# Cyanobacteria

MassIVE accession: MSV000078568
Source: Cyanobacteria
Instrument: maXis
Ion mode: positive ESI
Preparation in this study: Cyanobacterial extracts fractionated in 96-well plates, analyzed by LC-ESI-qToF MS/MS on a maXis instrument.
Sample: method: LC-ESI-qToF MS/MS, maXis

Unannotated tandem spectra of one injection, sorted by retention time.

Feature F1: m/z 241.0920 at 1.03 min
#Peak m/z,Relative intensity
129.0493,44
144.9840,59
147.9513,51
152.0770,52
154.9344,49
159.9654,46
161.9724,46
162.9732,999
163.9770,119
164.9698,40
180.9806,415
181.9869,40
182.9759,41
191.0714,63
195.0333,42
198.0125,46
198.9937,68
204.0045,46
206.9453,45
213.9189,41
217.0414,41
237.9613,41

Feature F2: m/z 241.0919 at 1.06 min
#Peak m/z,Relative intensity
122.9589,78
144.9914,62
147.9486,62
148.0309,57
148.9257,76
151.9398,64
162.9415,71
162.9713,999
163.9752,112
164.9749,134
171.1111,51
180.0755,91
180.9825,163
202.1276,64
223.0988,68

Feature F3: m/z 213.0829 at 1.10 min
#Peak m/z,Relative intensity
73.0054,75
97.9936,65
98.9907,71
104.9576,57
107.0000,271
107.9964,63
116.0034,201
125.9872,67
133.0682,66
135.0511,85
136.0504,59
136.9999,999
137.9953,58
146.0046,319
147.0043,71
155.0140,89
157.0996,66
162.9468,65
172.0340,59
176.0090,189
187.1234,71
195.1366,58

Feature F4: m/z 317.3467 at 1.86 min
#Peak m/z,Relative intensity
116.9663,51
123.9122,61
137.0040,54
153.0043,59
162.9724,999
163.9775,93
164.9575,54
180.9836,124
181.9985,96
193.0551,52
209.9831,59
239.0349,76
239.0595,58
240.9875,353
241.9890,66
273.9324,55
315.2226,51

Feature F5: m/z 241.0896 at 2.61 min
#Peak m/z,Relative intensity
95.9715,89
116.9670,102
131.0844,75
135.9866,69
136.9979,96
147.9453,69
152.0002,116
160.9906,72
161.1321,73
161.9692,70
162.9728,999
163.0053,73
163.1027,78
163.9747,69
164.9688,81
166.9606,78
180.9813,179
182.0534,60
183.0966,60
193.0868,83
239.0826,67
239.1298,70

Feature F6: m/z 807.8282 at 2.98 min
#Peak m/z,Relative intensity
145.1001,739
153.0883,657
177.1062,698
228.1454,999
232.1846,712
238.1226,739
279.1180,712
303.1651,849
315.1622,712
331.1539,671
339.1572,712
388.1834,643
392.2163,822
405.1913,917
407.0975,643
429.1958,698
435.1897,863
494.0844,780
498.2286,849
547.3896,657
762.1693,657
770.2551,657

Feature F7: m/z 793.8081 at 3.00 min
#Peak m/z,Relative intensity
114.1259,615
215.1443,999
243.1257,627
253.0196,666
265.1741,666
276.1502,717
301.1378,653
337.1187,589
340.0148,563
358.2542,563
375.2258,858
423.1945,743
425.2166,653
454.1826,615
559.2119,794
569.2797,640
573.3415,589
610.2211,640
611.2654,730
636.2770,615
664.3161,717
691.3056,679

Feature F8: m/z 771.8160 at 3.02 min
#Peak m/z,Relative intensity
120.0773,234
135.0802,234
170.1182,472
188.0534,999
205.0779,679
207.0738,243
374.2517,261
433.2146,297
434.2299,234
436.1768,247
439.1860,247
465.2312,324
480.2280,346
482.2497,319
496.2684,472
497.2607,261
559.3337,319
611.1824,252
691.0866,234
739.4570,472
740.4614,455
768.3342,234

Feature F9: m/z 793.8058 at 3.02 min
#Peak m/z,Relative intensity
121.0956,729
126.9903,796
151.0418,675
151.0760,891
232.1788,742
325.2024,688
359.2138,715
363.1145,756
382.1498,770
389.1865,796
395.0231,796
405.1775,715
407.1597,634
419.2405,783
422.1165,662
425.2417,742
428.1601,729
453.2168,810
479.1741,999
573.2183,783
582.6996,648
628.2322,662

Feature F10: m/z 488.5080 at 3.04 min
#Peak m/z,Relative intensity
110.0372,999
149.0286,825
156.0372,952
164.0085,761
175.1521,825
220.2591,761
279.1846,777
286.1095,761
317.1482,841
333.2140,809
343.1082,904
352.6575,872
353.2556,920
356.1788,825
369.1496,809
394.8217,777
401.2092,841
411.1789,777
411.7400,793
413.2959,936
415.2076,761
437.1418,809

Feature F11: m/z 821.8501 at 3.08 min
#Peak m/z,Relative intensity
155.9576,775
175.1520,775
272.0950,701
280.1129,686
293.0508,686
296.1178,850
375.1415,761
378.0609,745
389.0542,701
414.2672,999
431.1949,716
432.2088,716
474.1368,790
481.7031,940
488.2946,999
501.2890,820
613.7679,865
641.2012,701
653.0969,835
672.7805,775
690.3530,731
715.0877,805

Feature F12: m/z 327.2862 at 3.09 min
#Peak m/z,Relative intensity
107.0478,703
129.0821,612
133.0619,500
137.0951,520
139.0006,479
154.9998,479
159.0791,469
166.9638,530
171.0835,479
173.1327,540
177.1274,489
206.1060,500
211.1471,500
223.0467,561
231.1034,469
237.0153,591
251.1590,714
271.1630,479
280.0629,530
307.1913,479
309.1396,825
325.2072,999

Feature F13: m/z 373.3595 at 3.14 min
#Peak m/z,Relative intensity
107.0477,239
109.0645,239
159.0785,206
189.0564,153
208.0933,166
263.1304,155
264.0674,153
266.1344,196
270.2414,662
271.2358,173
293.2101,255
295.1543,163
297.1677,183
311.6673,148
317.2069,178
340.8706,176
355.1828,257
356.1885,189
357.2012,194
357.2685,161
371.1224,178
371.1826,999

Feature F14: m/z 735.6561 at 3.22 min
#Peak m/z,Relative intensity
151.0836,169
163.0799,137
185.1563,172
207.0816,154
302.1236,175
325.1994,166
336.1594,137
357.1977,134
381.2058,134
391.1929,160
409.2166,137
421.1653,172
421.2102,207
432.2095,134
475.1448,143
478.2163,151
542.0913,149
659.3320,137
671.3430,999
672.3414,748
673.3441,320
733.4268,157

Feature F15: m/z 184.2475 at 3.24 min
#Peak m/z,Relative intensity
95.0474,313
98.9630,292
103.0324,374
110.0943,367
112.1114,585
117.0678,286
121.1012,381
128.1079,367
136.1164,306
140.0755,353
140.9949,252
141.1012,286
144.9886,632
146.1086,333
147.9835,292
149.9361,272
153.9958,306
167.1610,272
169.9341,258
174.0662,319
182.0769,258
182.1237,999

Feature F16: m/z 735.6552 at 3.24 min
#Peak m/z,Relative intensity
167.0757,91
243.0269,90
318.1826,86
331.2700,88
343.1820,134
363.1641,80
365.2642,96
373.2019,100
375.2189,83
387.2035,106
389.2155,83
393.2221,108
397.1779,93
447.1039,106
561.2242,88
671.3426,999
672.3440,557
673.3515,113
674.3525,118
719.3923,83
723.3919,95
733.3582,83

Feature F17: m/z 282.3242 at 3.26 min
#Peak m/z,Relative intensity
105.0662,82
131.0832,58
139.0774,68
147.0096,60
158.1096,59
162.9672,116
167.0732,62
172.0297,58
177.0897,57
181.1214,131
196.1062,80
203.1030,999
204.1068,172
205.1180,90
218.0822,66
221.1169,195
223.1286,197
230.1336,64
235.1658,62
241.9827,57
261.0818,56
262.1536,65

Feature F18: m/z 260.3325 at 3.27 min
#Peak m/z,Relative intensity
106.0841,184
107.0840,144
111.0813,128
135.1180,168
144.0069,110
155.1412,108
156.2013,100
163.1119,202
180.1370,429
181.1220,999
182.1249,226
183.0771,144
184.9721,100
197.1313,122
199.1652,150
206.1976,108
208.0217,102
209.0648,102
215.1068,102
227.0349,106
232.1181,102
258.2740,140

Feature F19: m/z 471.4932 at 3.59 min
#Peak m/z,Relative intensity
123.0793,830
163.1108,796
184.1116,847
205.1709,813
211.0613,999
259.1667,813
301.1912,830
306.1045,796
307.1638,796
317.1800,880
327.0796,779
355.1950,880
365.1513,863
388.1419,813
391.1943,813
407.1914,830
413.1982,880
427.0016,931
432.8355,982
443.2722,796
456.2017,965
469.2952,813

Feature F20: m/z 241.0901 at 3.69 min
#Peak m/z,Relative intensity
50.9378,63
97.0640,58
98.0684,55
118.0646,58
121.1002,80
129.9859,59
142.9011,58
149.1334,60
161.0962,53
162.9721,999
163.9765,62
164.9716,110
168.1450,77
179.1151,62
180.9840,275
191.0951,60
195.0655,63
201.0978,60
209.0492,54
213.1618,70
230.9949,55
239.1588,90

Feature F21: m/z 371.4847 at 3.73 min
#Peak m/z,Relative intensity
137.0604,36
191.0688,43
246.1249,78
268.2623,999
269.2662,263
270.2689,49
325.1447,39
369.0927,38
369.2005,42
369.2519,34

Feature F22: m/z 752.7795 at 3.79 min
#Peak m/z,Relative intensity
203.1392,676
205.0909,845
215.1014,676
229.0818,723
231.0043,661
240.9690,661
253.0619,815
290.1872,707
293.1710,799
357.2072,676
395.1985,876
397.6866,938
418.2390,738
426.2819,692
437.1960,999
457.2261,661
460.2393,753
497.2668,676
497.3333,738
559.4686,845
722.3397,661
724.5233,723

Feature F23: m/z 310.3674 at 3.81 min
#Peak m/z,Relative intensity
137.0234,639
137.0607,460
137.0933,569
146.0802,579
147.0776,450
149.0218,569
151.1147,639
152.9436,629
158.0501,609
167.1122,609
171.0347,469
196.9576,480
203.0699,500
215.0520,510
230.2400,679
230.9603,999
231.9582,519
236.1409,599
239.0702,450
249.1476,819
282.0456,500
297.9056,450

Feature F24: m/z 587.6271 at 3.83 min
#Peak m/z,Relative intensity
135.1178,945
166.0722,945
189.0901,799
221.1498,799
269.0750,908
269.1012,835
282.1461,835
296.1089,980
305.1342,781
306.1395,890
354.1702,999
367.1543,817
400.1831,926
437.2049,835
452.2325,926
454.5374,781
474.5695,799
519.2888,945
534.7469,872
541.2454,963
545.5314,854
584.3319,854

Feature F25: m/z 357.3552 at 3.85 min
#Peak m/z,Relative intensity
95.0847,194
97.0350,191
116.1036,183
137.0586,172
159.0920,172
201.1663,194
203.0673,172
212.1563,213
225.1240,213
238.9413,228
251.1257,206
260.2220,194
279.1912,280
281.1733,202
287.1282,172
291.2022,191
298.0606,194
338.1080,198
341.2082,295
345.2103,176
354.9161,180
355.1869,999

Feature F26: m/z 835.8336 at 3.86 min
#Peak m/z,Relative intensity
154.1244,272
194.0975,254
205.0731,414
247.0993,278
261.0540,278
289.1481,260
306.1606,290
310.2332,408
312.2278,254
323.1512,290
379.1896,313
437.1900,999
438.1987,514
438.2471,272
439.2084,272
440.2056,331
482.1949,272
503.2495,290
551.1232,260
735.1688,260
747.1627,349
807.4732,384

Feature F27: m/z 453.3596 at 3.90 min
#Peak m/z,Relative intensity
151.1161,401
181.0134,371
195.0414,431
248.0952,446
267.1368,394
316.1678,341
333.1613,348
346.1799,356
353.1641,485
355.1241,341
369.2013,341
374.1654,341
375.1515,386
376.1310,439
376.2661,386
386.0363,417
389.1900,394
415.3112,356
417.9634,348
439.7733,431
451.0961,818
451.2577,999

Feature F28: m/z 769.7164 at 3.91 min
#Peak m/z,Relative intensity
125.0954,77
156.0355,91
184.1377,82
184.9568,80
197.0530,78
235.1029,71
273.1381,68
277.1451,72
355.1864,110
356.2146,94
359.4366,67
360.2292,67
403.2477,84
421.2488,71
430.1950,67
437.1921,999
438.1978,370
440.1907,100
673.1304,67
685.2288,71
721.7375,81
737.4047,74

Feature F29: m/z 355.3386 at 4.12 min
#Peak m/z,Relative intensity
129.0659,868
165.0913,900
168.0937,884
171.0294,754
171.1202,770
172.0093,868
173.1359,754
194.9853,770
195.0548,933
210.0679,770
219.1309,721
221.9996,754
237.1449,754
272.1353,754
277.1677,966
279.0987,721
283.0790,770
307.1706,754
315.1312,819
316.1387,950
322.1427,819
353.1788,999

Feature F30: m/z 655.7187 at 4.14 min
#Peak m/z,Relative intensity
107.9703,404
163.1130,396
229.1208,388
308.1406,396
312.1179,429
323.1718,454
325.1709,421
327.1187,404
333.1275,404
333.2001,462
343.1342,999
346.1675,429
375.2002,413
375.2465,396
425.1525,429
429.1087,396
463.2277,404
499.3254,404
500.3188,388
519.2287,553
539.6667,438
626.8231,413

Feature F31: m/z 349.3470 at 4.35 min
#Peak m/z,Relative intensity
120.0569,414
143.0842,392
191.1008,577
193.0972,392
193.1525,422
209.1196,377
219.1679,370
221.0869,385
230.1095,392
249.1074,392
251.1089,377
252.1158,355
261.1331,400
267.2006,400
278.1883,363
291.0992,385
291.1467,444
301.1040,400
305.1310,496
306.2220,385
343.1047,414
347.1733,999

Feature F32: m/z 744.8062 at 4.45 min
#Peak m/z,Relative intensity
51.0672,100
142.0842,93
151.1488,244
159.0748,95
171.0137,116
185.0807,95
197.1499,169
198.1573,95
267.1002,108
310.2361,999
311.2430,335
312.2400,93
351.2585,106
471.0036,91
509.3016,89
520.3691,142
521.3707,114
539.9815,93
567.2377,89
600.1659,89
623.2963,114
741.4824,93

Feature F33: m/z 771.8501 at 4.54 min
#Peak m/z,Relative intensity
184.1672,581
195.1329,686
196.9857,596
243.0744,641
270.2384,611
329.0152,656
359.2250,790
364.0990,671
393.1724,879
400.2270,626
429.3159,581
435.2320,581
468.8691,581
507.2792,790
611.3134,686
629.4254,716
639.7740,731
660.7144,641
690.1331,716
701.0754,999
753.4031,686
768.3105,701

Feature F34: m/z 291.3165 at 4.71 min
#Peak m/z,Relative intensity
120.0453,491
129.0538,415
131.0913,482
133.0649,415
145.0953,432
147.1175,516
158.1179,516
158.9622,474
159.1139,466
160.1323,864
169.1016,491
177.0118,542
191.1013,432
218.1595,423
227.1768,804
228.1827,415
247.1651,457
273.1857,999
273.2170,660
275.1935,491
289.1269,491
289.1783,897

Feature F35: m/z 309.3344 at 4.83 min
#Peak m/z,Relative intensity
72.0978,138
106.0371,178
107.0457,751
121.0625,310
125.0969,151
165.0860,176
177.1261,200
194.1226,189
195.1362,180
207.1404,224
208.1425,393
223.1291,244
235.1285,511
237.1420,233
249.1453,999
250.1458,248
260.1135,151
266.2112,189
291.1960,553
292.1933,165
293.2096,500
307.1609,141

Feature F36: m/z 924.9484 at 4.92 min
#Peak m/z,Relative intensity
211.0578,158
252.1653,127
257.1188,125
269.1058,118
269.2201,123
271.1229,162
307.1586,631
313.1710,123
325.1669,309
353.1627,162
357.1452,675
479.2592,160
611.3843,138
612.3909,134
619.3309,149
620.3349,184
637.3333,175
639.3828,232
643.3561,458
644.3585,149
922.0126,999
923.0181,289

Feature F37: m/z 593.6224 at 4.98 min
#Peak m/z,Relative intensity
149.0928,109
166.0942,39
207.0973,35
211.0645,55
307.1596,52
309.2042,999
310.2078,132
325.1683,63

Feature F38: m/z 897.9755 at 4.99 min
#Peak m/z,Relative intensity
199.0621,115
211.0644,653
212.0692,140
225.0751,100
229.0728,341
295.1571,145
307.1575,705
308.1592,206
309.1624,91
311.1439,87
313.1699,83
325.1677,778
331.1893,148
343.1301,90
343.1793,201
344.1800,82
383.1742,111
479.2678,83
480.2676,82
611.3818,999
612.3849,339
613.3939,143

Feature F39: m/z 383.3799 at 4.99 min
#Peak m/z,Relative intensity
125.1328,124
149.0277,100
149.0952,145
166.0885,75
191.1765,73
194.1207,73
195.0951,75
207.0965,75
233.0455,75
247.0881,83
250.2228,75
252.2066,79
298.1618,75
305.1255,73
307.1565,100
309.2013,999
318.2070,73
325.1685,173
361.1493,73
365.3041,91
381.2027,108
381.2652,121

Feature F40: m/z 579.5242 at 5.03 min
#Peak m/z,Relative intensity
127.0790,38
169.1049,33
207.0971,34
214.0214,34
228.1716,41
254.2107,35
290.1721,32
291.1920,999
292.1965,204
296.0966,41
309.2052,140
311.2173,34
313.1703,47
326.1716,57
339.1971,35
341.0655,35
353.2685,53
357.1629,36
437.2223,38
465.2973,42
509.3409,35
577.3928,45

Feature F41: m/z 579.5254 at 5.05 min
#Peak m/z,Relative intensity
121.0396,37
147.0106,49
179.1046,39
206.8567,40
207.0979,109
213.1631,44
229.0708,52
251.2000,61
261.1093,37
291.1078,48
291.1912,999
292.1940,202
309.2020,79
312.1160,40
313.1708,126
314.7193,36
331.1564,37
353.2607,65
387.2029,60
393.2288,47
476.2283,38
527.3429,56

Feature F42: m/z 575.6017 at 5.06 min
#Peak m/z,Relative intensity
78.0925,61
128.0384,56
171.0665,49
191.0577,55
195.0945,51
214.9040,62
270.1835,62
284.1123,51
291.1917,999
292.1949,230
293.1943,79
309.2048,175
310.2135,54
311.1816,53
317.1634,51
341.0570,51
442.1935,54
490.2079,56
527.3155,60
549.0057,54
561.3412,54
573.3133,50

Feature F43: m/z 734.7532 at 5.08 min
#Peak m/z,Relative intensity
143.1136,558
155.0925,494
230.1289,526
279.1364,568
293.1379,474
307.0460,536
325.1041,474
327.0876,484
401.2269,999
406.7348,589
413.2620,484
415.2141,484
432.1455,558
443.1560,494
445.1815,474
457.2404,705
479.2680,620
505.2832,631
579.3815,610
580.3714,547
681.0736,547
683.2981,526

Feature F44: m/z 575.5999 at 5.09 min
#Peak m/z,Relative intensity
105.0689,39
122.1058,35
125.0611,43
133.1041,32
142.0847,40
148.0594,32
207.1020,73
240.1149,35
240.1735,35
265.0660,32
275.1513,41
291.1910,999
291.2346,34
292.1933,217
293.1956,61
307.1189,32
309.2007,96
353.2643,61
399.2212,44
423.3508,41
466.0863,35
515.0541,36

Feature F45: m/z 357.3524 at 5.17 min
#Peak m/z,Relative intensity
118.0723,170
133.9900,185
149.0608,170
153.0543,220
159.0755,161
168.1079,173
176.0849,305
193.0893,258
229.1203,445
270.1588,729
271.1609,436
277.2162,146
306.8766,155
311.1620,999
312.1616,182
314.1804,149
316.1837,152
321.1995,217
326.1542,161
339.1901,278
340.1659,202
355.1748,176

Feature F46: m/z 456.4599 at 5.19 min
#Peak m/z,Relative intensity
185.1470,714
192.0413,623
200.0483,662
203.9852,532
210.1125,623
223.1113,662
243.1377,571
284.1935,662
327.2687,584
333.3625,662
338.1060,545
355.1202,571
355.2852,584
357.1931,701
362.1254,558
379.1866,675
390.1540,753
392.2872,649
418.9991,571
453.2449,688
453.7611,623
454.2874,999

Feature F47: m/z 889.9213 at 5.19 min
#Peak m/z,Relative intensity
100.9974,721
218.1282,777
296.1344,869
306.1028,647
353.2739,832
355.1689,684
363.1750,777
373.2399,684
408.6648,703
449.2396,795
494.2397,721
499.1623,684
501.1515,740
554.2086,795
580.6419,869
582.2542,906
601.2556,999
703.4045,832
790.3508,906
833.7026,777
844.5334,832
886.7120,666

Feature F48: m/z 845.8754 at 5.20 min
#Peak m/z,Relative intensity
112.0871,562
140.9158,656
215.0737,385
217.0568,562
252.0896,583
269.1320,489
289.0716,406
357.1405,999
389.0699,427
415.1628,396
421.1525,614
436.2103,500
456.1789,427
470.1522,375
515.1599,468
632.2900,396
661.0759,385
713.7439,406
714.0310,572
812.6589,458
818.4382,583
819.4632,427

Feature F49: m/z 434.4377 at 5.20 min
#Peak m/z,Relative intensity
105.0407,324
175.1116,338
177.1071,331
215.1292,352
223.0608,359
233.0732,415
235.0715,387
237.0820,338
239.1024,338
337.1517,331
351.1326,507
352.1369,366
353.1917,373
369.1390,999
373.1630,703
387.1538,359
392.1448,331
410.1658,338
414.3078,366
415.2196,338
432.1925,338
432.2421,331

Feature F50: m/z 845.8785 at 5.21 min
#Peak m/z,Relative intensity
90.9799,922
107.0796,980
199.0587,999
259.0655,922
261.1033,884
265.9324,846
336.1656,980
357.1345,864
357.2004,941
372.2139,961
400.2686,999
449.1339,903
456.2720,846
501.0843,864
533.2641,941
539.3376,846
540.1652,922
677.3002,846
763.4457,846
776.2991,846
800.2209,864
813.4413,903

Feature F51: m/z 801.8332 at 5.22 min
#Peak m/z,Relative intensity
179.9100,603
221.1182,619
226.9558,888
255.1283,619
277.2156,603
281.0754,872
303.1298,841
347.9456,650
368.0411,619
384.9124,619
403.2480,729
411.1825,634
467.2009,619
482.2055,999
531.2992,729
537.2048,634
556.3417,698
563.2767,666
571.7524,666
663.3234,634
787.4215,634
791.2623,682

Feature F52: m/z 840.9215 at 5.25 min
#Peak m/z,Relative intensity
147.1655,999
233.2221,809
358.1680,634
358.2169,650
380.0833,856
380.1764,634
383.2204,920
398.4517,856
416.7945,618
435.1804,777
497.2792,745
501.0670,682
509.7006,745
525.1076,634
530.2133,650
538.7053,841
766.1841,682
807.3640,698
835.9911,793
838.2077,713
838.4151,634
838.5534,999

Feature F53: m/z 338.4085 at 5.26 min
#Peak m/z,Relative intensity
99.0431,565
125.0927,525
131.0942,666
135.0353,464
149.0956,434
151.0751,444
155.1014,464
176.1533,424
193.1487,444
199.1122,494
201.1221,454
202.0063,555
211.1434,444
224.1260,444
234.1460,686
258.2790,474
273.1837,505
293.7900,434
297.1803,424
301.2068,414
323.1965,999
336.2229,908

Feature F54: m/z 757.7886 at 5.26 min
#Peak m/z,Relative intensity
223.0608,584
226.9740,558
269.9847,519
293.1219,545
295.0499,571
313.1300,636
317.1322,545
338.2650,960
356.8773,623
358.1434,532
361.2285,519
383.2266,817
438.1866,571
442.2866,545
469.2594,571
471.1753,739
523.9908,532
619.7437,662
670.2606,753
753.7675,532
755.5144,999
757.7977,649

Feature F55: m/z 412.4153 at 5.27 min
#Peak m/z,Relative intensity
159.1160,456
184.0791,422
185.0712,405
194.1289,448
203.0711,370
215.0562,465
245.1173,999
266.1923,405
267.1801,585
288.1825,448
297.1077,379
298.2407,396
302.8009,422
310.1862,534
315.2003,413
333.1917,388
345.7334,388
351.6862,379
371.1783,448
382.7958,388
394.1891,448
409.7357,465

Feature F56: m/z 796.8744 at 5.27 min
#Peak m/z,Relative intensity
121.0639,520
133.0862,468
133.1022,531
165.0872,593
177.1133,489
190.1214,552
231.1783,604
233.1909,520
234.1955,437
250.1031,458
333.1554,437
397.2728,573
417.2235,999
436.9296,500
447.0533,468
502.3148,458
613.3550,479
628.0690,541
648.2509,500
673.2828,468
745.7363,541
779.4931,583

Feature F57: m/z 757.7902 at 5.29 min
#Peak m/z,Relative intensity
170.0871,238
205.0784,317
215.1262,248
317.3022,269
318.1216,264
319.1872,259
327.1319,232
333.0972,269
338.2694,999
345.1527,254
379.6642,238
401.2049,248
437.2207,269
439.2160,238
447.2455,449
477.0330,254
553.2579,264
574.1962,285
677.0312,254
702.8081,275
720.7997,269
753.5148,312

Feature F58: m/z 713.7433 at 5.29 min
#Peak m/z,Relative intensity
129.0630,559
151.0873,583
197.1487,511
218.1252,500
249.0790,523
325.2271,487
337.2649,630
339.7727,618
348.9673,702
357.1455,547
377.1809,702
396.2422,535
399.2155,916
401.2251,999
452.8443,523
458.2083,511
461.2717,511
637.3737,500
643.2245,500
684.2785,666
699.8834,523
707.4474,571

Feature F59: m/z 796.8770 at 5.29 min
#Peak m/z,Relative intensity
116.0227,693
133.0953,999
294.1414,693
305.1600,693
338.2582,758
339.2814,725
354.1571,661
371.1859,758
399.1469,693
427.2795,709
439.1201,758
460.0417,742
505.1999,822
508.1336,887
513.0842,822
525.1028,693
599.7166,790
648.1646,806
695.9302,725
710.3932,677
711.3747,887
725.8088,871

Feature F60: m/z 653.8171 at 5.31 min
#Peak m/z,Relative intensity
133.1183,35
171.0227,40
246.8222,37
260.8495,37
289.9180,38
337.1034,98
338.2306,255
338.2655,999
339.1790,35
339.2404,87
339.2675,247
340.2803,102
342.2234,35
343.1667,40
365.2029,44
385.2095,40
405.1766,35
445.8047,38
486.0062,43
520.2715,39
595.1108,35
610.2395,37
